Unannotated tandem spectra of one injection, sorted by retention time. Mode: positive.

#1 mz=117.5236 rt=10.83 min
75.949 : 64; 76.933 : 46; 94.930 : 49; 94.941 : 49; 104.938 : 38;
107.021 : 100; 112.965 : 77

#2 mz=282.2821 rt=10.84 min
113.135 : 62; 123.116 : 51; 159.969 : 55; 225.894 : 51; 228.898 : 68;
231.897 : 53; 233.903 : 70; 240.270 : 81; 251.909 : 60; 279.907 : 100

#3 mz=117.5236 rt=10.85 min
75.936 : 64; 77.931 : 44; 92.994 : 56; 94.944 : 100; 97.948 : 44;
108.961 : 58

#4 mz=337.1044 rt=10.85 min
81.069 : 10; 133.972 : 8; 231.872 : 5; 238.214 : 6; 249.046 : 7;
271.104 : 7; 309.061 : 7; 310.078 : 5; 335.230 : 9; 337.105 : 100

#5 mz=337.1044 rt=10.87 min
115.963 : 8; 162.911 : 8; 171.095 : 8; 199.990 : 10; 222.186 : 7;
231.113 : 8; 256.926 : 7; 272.868 : 7; 335.271 : 8; 337.103 : 100

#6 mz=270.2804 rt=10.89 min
107.084 : 42; 119.088 : 58; 121.065 : 73; 126.967 : 73; 150.039 : 100;
218.160 : 73; 226.088 : 82; 235.762 : 64; 252.269 : 64; 253.904 : 61

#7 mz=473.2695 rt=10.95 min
203.029 : 10; 243.103 : 11; 257.084 : 19; 259.093 : 8; 271.096 : 11;
313.144 : 100; 314.147 : 25; 417.207 : 32; 418.209 : 12; 473.274 : 47

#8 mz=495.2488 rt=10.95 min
143.084 : 8; 177.062 : 10; 180.961 : 8; 234.124 : 8; 243.069 : 9;
335.125 : 50; 336.131 : 19; 423.779 : 11; 493.346 : 14; 495.249 : 100

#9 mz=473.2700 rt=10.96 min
161.132 : 9; 203.036 : 16; 245.078 : 14; 257.080 : 16; 258.082 : 8;
313.102 : 10; 313.146 : 100; 314.158 : 12; 417.212 : 12; 473.272 : 66

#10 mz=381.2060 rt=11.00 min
113.130 : 13; 132.993 : 16; 135.113 : 16; 184.888 : 18; 204.933 : 12;
227.069 : 16; 257.081 : 11; 313.143 : 100; 314.145 : 24; 326.805 : 11

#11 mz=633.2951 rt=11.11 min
232.111 : 14; 234.124 : 15; 250.158 : 39; 310.108 : 43; 311.113 : 18;
338.103 : 75; 339.103 : 12; 587.253 : 88; 588.258 : 34; 633.296 : 100

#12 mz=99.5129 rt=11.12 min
88.004 : 34; 97.010 : 100; 97.999 : 16

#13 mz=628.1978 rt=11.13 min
223.066 : 79; 225.044 : 81; 285.009 : 45; 299.064 : 70; 338.100 : 30;
355.071 : 99; 356.071 : 32; 371.100 : 100; 372.105 : 39; 445.119 : 29

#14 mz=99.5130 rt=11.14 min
88.003 : 8; 97.010 : 100; 98.012 : 21

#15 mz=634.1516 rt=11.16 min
225.062 : 8; 250.161 : 9; 301.064 : 7; 310.110 : 10; 338.103 : 24;
373.105 : 8; 374.103 : 13; 587.253 : 14; 588.257 : 9; 634.150 : 100

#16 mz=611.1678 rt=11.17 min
223.062 : 65; 225.043 : 25; 285.011 : 54; 299.063 : 33; 355.072 : 81;
356.072 : 45; 359.029 : 26; 371.100 : 100; 372.102 : 44; 373.100 : 24

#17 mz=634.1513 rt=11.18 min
225.044 : 20; 250.160 : 10; 301.061 : 14; 310.108 : 31; 338.100 : 45;
373.099 : 35; 587.259 : 13; 589.268 : 48; 590.268 : 11; 634.151 : 100

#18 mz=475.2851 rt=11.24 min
203.034 : 8; 217.047 : 7; 257.085 : 14; 259.095 : 10; 271.096 : 10;
313.144 : 100; 314.150 : 12; 419.220 : 9; 420.224 : 8; 475.285 : 85

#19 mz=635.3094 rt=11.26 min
194.098 : 17; 252.176 : 63; 310.109 : 82; 311.110 : 20; 338.104 : 100;
339.104 : 23; 589.276 : 79; 590.278 : 46; 633.294 : 16; 635.310 : 98

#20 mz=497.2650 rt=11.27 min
220.112 : 6; 250.127 : 6; 250.158 : 24; 261.153 : 5; 335.119 : 7;
364.791 : 4; 467.746 : 4; 494.570 : 7; 495.549 : 4; 497.267 : 100

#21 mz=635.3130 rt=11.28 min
251.164 : 15; 252.183 : 16; 310.098 : 27; 338.102 : 100; 339.111 : 38;
589.268 : 67; 590.267 : 21; 591.285 : 19; 633.300 : 62; 635.317 : 73

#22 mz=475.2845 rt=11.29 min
132.080 : 15; 147.116 : 16; 149.133 : 21; 201.160 : 15; 257.080 : 36;
273.130 : 15; 313.109 : 20; 313.146 : 100; 314.147 : 34; 475.280 : 88

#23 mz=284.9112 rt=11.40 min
90.980 : 44; 97.108 : 51; 111.118 : 56; 118.966 : 50; 228.892 : 59;
233.895 : 72; 256.886 : 100; 261.884 : 54; 279.908 : 91; 280.909 : 66

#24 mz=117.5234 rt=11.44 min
76.929 : 100; 93.943 : 84

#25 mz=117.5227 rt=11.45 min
74.938 : 64; 94.947 : 100

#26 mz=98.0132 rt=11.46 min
88.017 : 100

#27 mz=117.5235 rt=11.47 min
76.915 : 96; 76.935 : 67; 94.945 : 88; 104.931 : 100

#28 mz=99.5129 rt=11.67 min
82.064 : 18; 88.007 : 52; 97.010 : 100; 98.009 : 14

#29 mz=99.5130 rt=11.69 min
79.001 : 16; 88.507 : 12; 89.002 : 39; 97.009 : 34; 99.514 : 100

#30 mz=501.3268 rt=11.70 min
195.101 : 5; 196.110 : 4; 204.078 : 3; 206.099 : 4; 220.113 : 10;
234.127 : 13; 235.132 : 11; 250.159 : 100; 251.162 : 16; 501.328 : 3

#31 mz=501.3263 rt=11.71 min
121.099 : 6; 205.090 : 5; 220.113 : 7; 223.142 : 5; 234.128 : 18;
235.134 : 6; 250.160 : 100; 251.166 : 14; 284.810 : 7; 501.331 : 4

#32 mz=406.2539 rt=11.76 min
85.027 : 21; 97.096 : 19; 99.047 : 15; 164.002 : 15; 385.736 : 100;
386.239 : 31; 387.242 : 20; 394.743 : 39; 395.751 : 16; 404.184 : 15

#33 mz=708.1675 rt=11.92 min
223.064 : 8; 225.044 : 7; 301.062 : 8; 355.071 : 7; 357.064 : 7;
358.064 : 7; 360.023 : 7; 361.025 : 7; 373.099 : 8; 708.166 : 100

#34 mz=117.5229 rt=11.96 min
74.936 : 100; 76.931 : 77

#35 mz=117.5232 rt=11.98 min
76.934 : 70; 94.941 : 100

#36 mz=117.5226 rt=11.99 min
76.931 : 32; 94.943 : 100; 105.934 : 38; 115.970 : 74

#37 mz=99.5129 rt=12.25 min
82.062 : 17; 88.005 : 42; 97.011 : 100; 98.008 : 14

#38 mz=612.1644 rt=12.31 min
223.061 : 84; 225.045 : 65; 281.047 : 25; 285.004 : 32; 297.083 : 49;
299.027 : 18; 299.062 : 100; 300.061 : 37; 355.069 : 65; 371.103 : 18

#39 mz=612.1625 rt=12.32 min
223.063 : 71; 225.046 : 58; 297.083 : 87; 299.061 : 100; 300.061 : 28;
355.068 : 80; 356.071 : 39; 371.100 : 42; 373.082 : 31; 612.161 : 23

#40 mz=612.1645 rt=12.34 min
223.065 : 87; 225.044 : 59; 297.080 : 78; 299.065 : 86; 300.062 : 26;
301.060 : 26; 355.072 : 100; 371.100 : 38; 373.080 : 36; 595.129 : 19

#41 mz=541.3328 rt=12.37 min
203.914 : 4; 325.144 : 7; 326.143 : 6; 339.157 : 9; 352.164 : 3;
353.212 : 7; 381.071 : 4; 381.206 : 100; 382.211 : 21; 541.332 : 55

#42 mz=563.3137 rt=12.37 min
80.948 : 3; 337.217 : 4; 376.789 : 3; 403.188 : 26; 404.185 : 7;
458.799 : 3; 476.745 : 4; 520.013 : 4; 560.465 : 4; 563.311 : 100

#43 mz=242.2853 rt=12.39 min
116.972 : 17; 131.048 : 12; 139.963 : 12; 159.048 : 15; 183.963 : 12;
218.117 : 21; 226.181 : 13; 228.892 : 23; 233.900 : 17; 242.287 : 100

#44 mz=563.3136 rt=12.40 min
205.033 : 12; 221.138 : 12; 337.942 : 15; 403.194 : 59; 404.194 : 20;
493.232 : 16; 544.517 : 13; 560.529 : 16; 561.324 : 16; 563.314 : 100

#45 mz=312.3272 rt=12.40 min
84.080 : 7; 112.042 : 7; 149.063 : 6; 245.005 : 7; 248.220 : 6;
269.086 : 7; 282.849 : 8; 309.267 : 8; 310.298 : 10; 312.328 : 100

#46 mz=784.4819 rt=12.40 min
196.114 : 22; 235.136 : 9; 250.159 : 24; 251.161 : 8; 252.176 : 100;
253.175 : 20; 499.304 : 10; 501.321 : 8; 782.465 : 10; 784.480 : 8

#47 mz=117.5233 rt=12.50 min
98.953 : 100; 106.014 : 79

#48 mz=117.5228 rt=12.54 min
76.935 : 93; 93.956 : 46; 94.945 : 100; 112.952 : 61

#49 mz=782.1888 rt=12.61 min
223.062 : 26; 286.014 : 14; 299.064 : 19; 300.060 : 16; 301.063 : 19;
355.070 : 22; 356.070 : 11; 357.062 : 18; 372.102 : 17; 782.186 : 100

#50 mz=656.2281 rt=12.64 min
266.999 : 20; 285.015 : 25; 299.065 : 49; 355.071 : 100; 356.075 : 28;
371.101 : 55; 372.106 : 51; 445.121 : 29; 653.463 : 19; 654.478 : 24

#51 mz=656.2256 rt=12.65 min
223.064 : 21; 225.043 : 35; 299.065 : 26; 300.061 : 23; 355.070 : 100;
356.074 : 40; 371.100 : 88; 372.096 : 36; 445.119 : 25; 653.477 : 38

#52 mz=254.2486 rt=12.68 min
115.965 : 9; 153.128 : 11; 186.013 : 9; 195.211 : 20; 212.234 : 33;
230.881 : 10; 232.018 : 11; 233.903 : 13; 238.192 : 14; 254.250 : 100

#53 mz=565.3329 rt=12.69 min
278.062 : 9; 327.350 : 8; 337.094 : 18; 346.791 : 9; 381.122 : 9;
481.747 : 8; 544.263 : 8; 562.534 : 12; 563.366 : 12; 565.333 : 100

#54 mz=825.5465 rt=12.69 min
180.883 : 5; 190.894 : 5; 362.996 : 5; 398.185 : 4; 547.332 : 8;
643.522 : 5; 681.794 : 5; 803.391 : 4; 822.006 : 6; 825.549 : 100

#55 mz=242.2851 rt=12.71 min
85.100 : 15; 160.950 : 7; 168.011 : 9; 173.110 : 9; 175.040 : 8;
184.892 : 8; 199.227 : 9; 224.149 : 11; 228.895 : 20; 242.282 : 100

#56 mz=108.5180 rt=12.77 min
86.505 : 58; 103.941 : 29; 108.519 : 100

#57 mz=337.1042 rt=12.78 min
125.133 : 4; 169.795 : 4; 185.135 : 5; 190.903 : 4; 193.882 : 3;
284.200 : 4; 286.843 : 6; 295.082 : 5; 335.251 : 4; 337.107 : 100

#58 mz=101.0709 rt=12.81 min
98.007 : 12; 101.070 : 100

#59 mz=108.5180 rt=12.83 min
88.006 : 100; 96.007 : 80

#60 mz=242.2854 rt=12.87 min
85.102 : 7; 133.976 : 8; 143.176 : 8; 162.946 : 6; 199.229 : 8;
200.043 : 7; 201.972 : 12; 220.022 : 7; 236.913 : 6; 242.282 : 100

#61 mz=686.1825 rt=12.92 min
223.066 : 38; 225.044 : 94; 299.061 : 92; 300.061 : 27; 355.069 : 100;
356.070 : 38; 357.068 : 26; 371.104 : 64; 429.090 : 27; 686.183 : 48

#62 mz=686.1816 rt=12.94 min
223.064 : 82; 225.043 : 59; 297.084 : 32; 299.061 : 77; 355.068 : 99;
356.071 : 26; 371.100 : 84; 372.106 : 27; 373.083 : 25; 686.179 : 100

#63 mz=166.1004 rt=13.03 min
80.948 : 17; 83.060 : 28; 123.094 : 8; 124.087 : 73; 135.090 : 6;
137.105 : 8; 148.086 : 9; 149.078 : 14; 150.099 : 14; 166.098 : 100

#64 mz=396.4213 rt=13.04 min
90.976 : 9; 144.138 : 14; 174.987 : 6; 176.958 : 6; 183.041 : 6;
185.889 : 6; 226.954 : 6; 298.363 : 7; 349.841 : 6; 396.423 : 100

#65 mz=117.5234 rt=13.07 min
100.033 : 100

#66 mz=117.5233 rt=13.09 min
76.934 : 100

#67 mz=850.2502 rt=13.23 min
223.065 : 41; 225.046 : 38; 285.009 : 24; 299.064 : 82; 355.070 : 91;
356.072 : 32; 359.030 : 39; 371.100 : 100; 373.095 : 26; 445.123 : 40

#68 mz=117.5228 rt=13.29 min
94.942 : 58; 98.961 : 100; 112.938 : 87

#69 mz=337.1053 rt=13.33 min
80.946 : 4; 83.084 : 2; 84.115 : 2; 169.027 : 2; 184.890 : 2;
190.902 : 2; 209.048 : 2; 218.860 : 2; 277.127 : 2; 337.104 : 100

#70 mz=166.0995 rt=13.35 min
80.947 : 8; 82.941 : 8; 83.058 : 7; 124.087 : 52; 125.085 : 33;
137.112 : 8; 147.092 : 7; 149.088 : 7; 166.098 : 100

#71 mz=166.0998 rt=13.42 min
77.883 : 8; 108.039 : 4; 109.072 : 7; 124.065 : 4; 124.087 : 37;
124.139 : 5; 125.084 : 5; 137.971 : 6; 148.087 : 9; 166.098 : 100

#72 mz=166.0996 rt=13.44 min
82.948 : 58; 91.053 : 63; 123.090 : 26; 124.085 : 40; 125.088 : 86;
137.993 : 49; 148.089 : 100; 149.108 : 51

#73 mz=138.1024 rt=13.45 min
96.042 : 7; 96.060 : 10; 110.062 : 6; 116.970 : 11; 121.074 : 5;
138.101 : 100

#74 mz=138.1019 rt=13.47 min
115.966 : 6; 116.972 : 8; 138.105 : 100

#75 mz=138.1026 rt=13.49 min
79.018 : 6; 97.076 : 7; 116.971 : 17; 138.104 : 100

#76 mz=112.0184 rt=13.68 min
87.985 : 17; 88.002 : 29; 89.004 : 12; 97.011 : 100; 98.008 : 50;
100.015 : 14; 106.015 : 83; 107.012 : 39; 109.019 : 15; 110.016 : 16

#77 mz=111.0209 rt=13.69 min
86.010 : 8; 88.005 : 22; 97.010 : 100; 98.008 : 11; 100.014 : 8;
101.010 : 7; 106.016 : 34; 107.012 : 14; 109.021 : 18; 111.023 : 27

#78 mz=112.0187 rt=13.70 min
85.045 : 9; 88.005 : 34; 89.002 : 29; 90.002 : 9; 97.010 : 100;
98.010 : 26; 100.013 : 19; 106.012 : 43; 107.009 : 16; 109.019 : 43

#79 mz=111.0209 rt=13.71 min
83.059 : 8; 88.004 : 17; 89.003 : 9; 97.009 : 100; 98.008 : 19;
101.012 : 17; 105.846 : 10; 106.017 : 39; 106.051 : 10; 109.015 : 17

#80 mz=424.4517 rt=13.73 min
82.943 : 3; 90.978 : 13; 107.968 : 5; 172.170 : 6; 255.013 : 4;
258.890 : 4; 301.173 : 3; 331.099 : 4; 335.969 : 4; 424.453 : 100

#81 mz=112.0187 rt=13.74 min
88.005 : 43; 89.002 : 11; 97.011 : 100; 97.033 : 15; 98.007 : 37;
99.006 : 11; 100.013 : 20; 106.014 : 24; 107.014 : 11; 109.016 : 16

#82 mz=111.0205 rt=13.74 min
78.998 : 12; 88.006 : 48; 94.120 : 11; 97.012 : 100; 98.006 : 28;
100.010 : 10; 106.017 : 58; 107.014 : 11; 109.021 : 26; 111.020 : 26

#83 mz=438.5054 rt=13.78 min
90.977 : 4; 117.093 : 2; 161.131 : 3; 184.889 : 2; 190.907 : 2;
202.013 : 3; 210.073 : 3; 234.898 : 4; 375.115 : 2; 438.503 : 100

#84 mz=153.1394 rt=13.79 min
83.058 : 9; 84.057 : 6; 110.064 : 9; 112.085 : 7; 113.108 : 6;
124.086 : 8; 137.071 : 5; 153.141 : 100

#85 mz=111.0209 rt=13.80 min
83.043 : 6; 88.004 : 38; 89.004 : 22; 97.010 : 100; 98.009 : 17;
106.017 : 72; 106.117 : 5; 107.013 : 31; 109.020 : 37

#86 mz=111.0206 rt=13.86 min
87.986 : 10; 88.004 : 40; 89.004 : 11; 97.011 : 100; 98.007 : 33;
100.013 : 26; 101.010 : 11; 106.015 : 82; 107.012 : 27; 109.018 : 34

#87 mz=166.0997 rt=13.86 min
83.061 : 22; 107.063 : 21; 123.058 : 12; 124.085 : 100; 125.086 : 12;
125.106 : 11; 135.106 : 14; 148.088 : 67; 149.080 : 23

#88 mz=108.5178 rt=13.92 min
107.516 : 71; 108.084 : 69; 108.518 : 100

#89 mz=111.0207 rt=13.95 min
84.065 : 6; 85.039 : 9; 88.005 : 58; 89.001 : 12; 97.010 : 100;
98.007 : 7; 101.008 : 14; 106.014 : 52; 109.021 : 25; 111.020 : 11

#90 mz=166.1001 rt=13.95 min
83.062 : 13; 84.082 : 11; 98.080 : 8; 109.074 : 10; 124.086 : 74;
125.074 : 11; 137.063 : 10; 148.047 : 5; 148.084 : 32; 166.102 : 100

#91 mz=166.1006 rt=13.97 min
80.949 : 9; 81.068 : 9; 95.059 : 9; 107.056 : 9; 121.082 : 11;
123.069 : 13; 124.089 : 39; 125.085 : 18; 148.090 : 9; 166.099 : 100

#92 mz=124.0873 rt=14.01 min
123.091 : 11; 123.964 : 2; 124.034 : 1; 124.087 : 100

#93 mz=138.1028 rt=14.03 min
136.969 : 2; 137.066 : 6; 137.107 : 28; 138.073 : 6; 138.102 : 100

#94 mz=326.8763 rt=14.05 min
90.977 : 100; 158.964 : 82; 190.901 : 12; 191.904 : 8; 251.903 : 8;
252.913 : 8; 261.888 : 7; 271.099 : 17; 284.907 : 9; 325.335 : 8

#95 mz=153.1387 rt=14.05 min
110.074 : 15; 111.068 : 12; 113.071 : 5; 124.082 : 7; 136.114 : 8;
151.101 : 4; 153.141 : 100

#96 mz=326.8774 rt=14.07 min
90.977 : 100; 158.966 : 80; 190.901 : 12; 213.055 : 6; 239.073 : 8;
253.089 : 9; 261.899 : 19; 285.109 : 8; 286.910 : 7; 325.329 : 7

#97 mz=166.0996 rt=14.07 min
80.949 : 20; 83.060 : 15; 93.069 : 8; 120.974 : 9; 124.088 : 61;
125.094 : 19; 138.065 : 9; 148.082 : 26; 150.083 : 11; 166.097 : 100

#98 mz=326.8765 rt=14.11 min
90.977 : 100; 147.910 : 9; 158.964 : 48; 241.046 : 13; 243.893 : 10;
255.063 : 10; 259.098 : 9; 271.099 : 13; 279.900 : 10; 297.108 : 18

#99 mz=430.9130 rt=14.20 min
90.978 : 35; 158.963 : 46; 226.951 : 100; 260.873 : 11; 264.043 : 10;
294.947 : 16; 362.927 : 17; 369.986 : 12; 382.125 : 11; 429.280 : 14

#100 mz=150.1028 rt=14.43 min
80.946 : 10; 110.097 : 5; 124.968 : 9; 133.077 : 24; 150.106 : 100

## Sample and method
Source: Citrus sinensis
Instrument: maXis 4G
Preparation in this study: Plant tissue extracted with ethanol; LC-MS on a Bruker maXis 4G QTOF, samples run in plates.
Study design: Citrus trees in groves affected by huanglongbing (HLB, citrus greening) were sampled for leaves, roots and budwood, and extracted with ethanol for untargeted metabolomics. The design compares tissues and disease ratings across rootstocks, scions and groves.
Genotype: rootstock: Swingle
Material: Roots
Hlb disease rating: 2
Health: Unclassified
Strain: Valencia
Data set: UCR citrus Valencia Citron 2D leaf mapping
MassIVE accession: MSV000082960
